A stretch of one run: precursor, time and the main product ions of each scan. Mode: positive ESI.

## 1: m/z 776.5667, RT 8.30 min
{95.0841, 753}; {130.9286, 644}; {133.1128, 493}; {146.9754, 2886}; {184.0110, 736}; {184.0664, 10000}
{185.0814, 945}; {229.0159, 544}; {277.1486, 744}; {502.3178, 761}; {575.4667, 585}; {597.3240, 502}
{597.4532, 1472}; {721.3677, 485}

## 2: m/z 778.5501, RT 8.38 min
{146.9799, 1006}; {184.0732, 10000}

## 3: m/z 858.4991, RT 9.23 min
{121.0960, 731}; {184.0448, 675}; {184.0716, 10000}; {186.0725, 534}; {204.0160, 637}; {266.9953, 637}
{267.9893, 928}; {268.9990, 815}; {281.9261, 591}; {281.9785, 562}; {283.9982, 3516}; {285.0027, 544}
{322.0079, 1097}; {323.0126, 684}; {326.0075, 721}; {380.1518, 572}; {385.2647, 778}; {525.2009, 768}
{562.2593, 1143}; {575.4994, 600}; {600.5026, 591}; {601.5328, 572}

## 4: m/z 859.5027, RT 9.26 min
{102.0916, 710}; {184.0723, 10000}; {185.0766, 620}; {264.9146, 629}; {268.0060, 2032}; {282.0099, 629}
{284.0019, 1718}; {322.0118, 1115}; {324.0316, 737}; {427.2671, 540}; {466.1572, 899}; {563.2678, 531}
{575.4934, 836}; {599.5006, 1583}; {824.3639, 531}

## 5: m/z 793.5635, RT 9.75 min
{97.0675, 599}; {107.0945, 449}; {139.0810, 449}; {145.0997, 662}; {163.9979, 1048}; {166.0082, 544}
{169.0385, 536}; {170.0562, 591}; {184.0711, 10000}; {185.0783, 780}; {186.0808, 709}; {203.1783, 1379}
{243.2195, 528}; {341.3072, 646}; {482.2502, 591}; {649.4997, 1032}; {650.4503, 457}; {650.5219, 693}
{651.5331, 1813}; {653.5430, 953}; {748.4993, 457}; {790.5527, 725}

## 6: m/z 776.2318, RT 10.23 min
{167.0523, 1355}; {184.0711, 2253}; {223.0658, 2542}; {224.0682, 1436}; {281.0524, 1058}; {285.0103, 1299}
{297.0842, 1483}; {299.0612, 3071}; {341.0137, 826}; {355.0702, 10000}; {356.0690, 3784}; {357.0655, 898}
{358.0666, 946}; {359.0233, 2903}; {360.0415, 1035}; {371.0970, 2751}; {372.1015, 1981}; {373.0944, 1764}
{385.2748, 1716}; {429.0872, 2053}; {431.0886, 946}; {446.1253, 882}

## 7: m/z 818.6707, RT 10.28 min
{164.0120, 1025}; {164.9960, 739}; {184.0727, 10000}; {185.0770, 858}; {282.2757, 1295}; {328.3326, 500}
{330.2639, 508}; {337.2715, 850}; {339.2839, 604}; {638.6149, 890}

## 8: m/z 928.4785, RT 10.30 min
{86.0950, 1008}; {146.9817, 901}; {184.0732, 8394}; {185.0701, 729}; {188.0872, 648}; {249.9996, 688}
{267.9584, 607}; {268.0015, 2705}; {269.0022, 894}; {283.9965, 2952}; {305.9821, 10000}; {307.9836, 1090}
{341.3053, 705}; {401.1638, 631}; {445.2753, 615}; {504.3436, 1016}; {590.2866, 967}; {625.5302, 787}
{627.5375, 2369}; {628.5529, 803}; {758.5733, 1229}; {928.4792, 1787}

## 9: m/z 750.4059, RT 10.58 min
{361.2734, 927}; {709.3785, 10000}; {710.3829, 4775}; {711.3772, 5664}; {712.3790, 2092}

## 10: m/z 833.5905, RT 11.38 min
{146.9789, 875}; {184.0738, 10000}; {185.0789, 875}; {192.0692, 529}; {207.1136, 529}; {420.9951, 492}
{624.5035, 830}; {646.4916, 492}; {647.4966, 1014}; {648.5054, 602}; {649.5128, 1492}; {770.4833, 485}
{772.5054, 859}; {773.5113, 470}; {780.5485, 632}; {829.5276, 1028}; {830.5690, 735}; {831.5676, 419}

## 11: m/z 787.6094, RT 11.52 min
{120.9657, 627}; {146.9806, 528}; {164.0066, 1346}; {184.0733, 10000}; {185.0750, 1664}; {309.2698, 409}
{386.9590, 403}; {607.4439, 403}; {650.5049, 541}; {784.6021, 581}

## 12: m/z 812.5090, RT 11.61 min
{124.9989, 411}; {146.9815, 1152}; {164.0014, 713}; {184.0716, 10000}; {185.0723, 1069}; {186.0696, 462}
{627.5309, 430}; {810.5858, 489}

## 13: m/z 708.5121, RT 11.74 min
{177.0099, 464}; {226.9989, 409}; {439.2209, 607}; {495.2151, 437}; {495.2641, 5063}; {496.2284, 457}
{496.2668, 2169}; {551.2010, 403}; {551.2490, 457}; {551.3271, 10000}; {552.3353, 3357}; {553.3437, 600}
{607.3868, 4038}; {608.3915, 3479}; {609.3994, 648}; {663.3309, 403}; {663.4473, 4072}; {664.4637, 2183}
{665.4545, 778}; {708.5070, 403}

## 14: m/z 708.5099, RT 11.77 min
{383.1459, 492}; {439.1965, 816}; {440.2078, 751}; {495.2651, 9219}; {496.2150, 486}; {496.2715, 2433}
{551.3253, 9458}; {552.3281, 2708}; {553.3431, 434}; {607.3898, 10000}; {608.3376, 522}; {608.3957, 3538}
{609.3946, 1234}; {663.4503, 4451}; {664.4504, 1779}; {665.4571, 421}

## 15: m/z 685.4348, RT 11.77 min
{405.2266, 474}; {685.4348, 10000}

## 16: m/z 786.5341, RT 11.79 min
{124.0862, 3486}; {146.9813, 424}; {164.0122, 413}; {184.0725, 10000}; {185.0759, 686}; {495.2515, 587}
{551.3290, 1395}; {552.3274, 593}; {607.3932, 698}; {608.3923, 491}; {663.4761, 509}; {664.4550, 436}
{784.5822, 453}

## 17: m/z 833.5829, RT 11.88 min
{100.1137, 638}; {146.9782, 2174}; {184.0506, 2184}; {184.0715, 10000}; {186.0671, 575}; {258.8177, 584}
{264.2661, 620}; {490.2618, 548}; {624.4863, 512}; {627.5206, 737}; {646.4987, 1087}; {647.5063, 944}
{649.5061, 638}; {719.4681, 548}; {770.4679, 557}; {771.5114, 1329}; {774.5156, 782}

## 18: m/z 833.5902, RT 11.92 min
{184.0696, 10000}; {184.9829, 635}; {223.0631, 719}; {389.2661, 560}; {489.2343, 626}; {625.5186, 738}
{646.5014, 915}; {648.5067, 626}; {649.5009, 1111}; {772.5060, 691}; {776.5118, 691}; {830.5782, 1177}
{833.5778, 672}

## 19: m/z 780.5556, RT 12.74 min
{86.0973, 723}; {123.1136, 519}; {146.9811, 1777}; {184.0723, 10000}; {227.1251, 552}; {356.0586, 649}
{502.3365, 933}; {576.4914, 723}; {577.5204, 1193}; {597.4952, 617}; {598.4838, 1615}; {600.4955, 552}
{636.5691, 487}

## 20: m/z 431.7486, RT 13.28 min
{86.0947, 2454}; {109.1023, 1151}; {124.9975, 1111}; {154.9988, 1583}; {163.0113, 2622}; {169.0139, 959}
{170.9944, 935}; {174.9880, 935}; {182.9954, 1183}; {184.0714, 10000}; {185.0757, 1159}; {188.9743, 1159}
{189.0094, 1327}; {190.9993, 1462}; {193.0096, 863}; {199.0365, 1207}; {201.0022, 1103}; {203.0182, 1895}
{213.0198, 1087}; {217.0304, 1103}; {229.0358, 3022}; {419.2493, 1231}

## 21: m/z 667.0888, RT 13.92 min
{540.0038, 1116}; {622.0287, 10000}; {623.0338, 1558}

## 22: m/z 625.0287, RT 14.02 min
{477.9907, 421}; {540.0031, 1172}; {622.0251, 10000}; {623.0286, 2386}

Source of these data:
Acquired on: maXis
Method: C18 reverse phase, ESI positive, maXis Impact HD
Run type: blank
Dataset: Antibiotic Mice All Tissue
Accession: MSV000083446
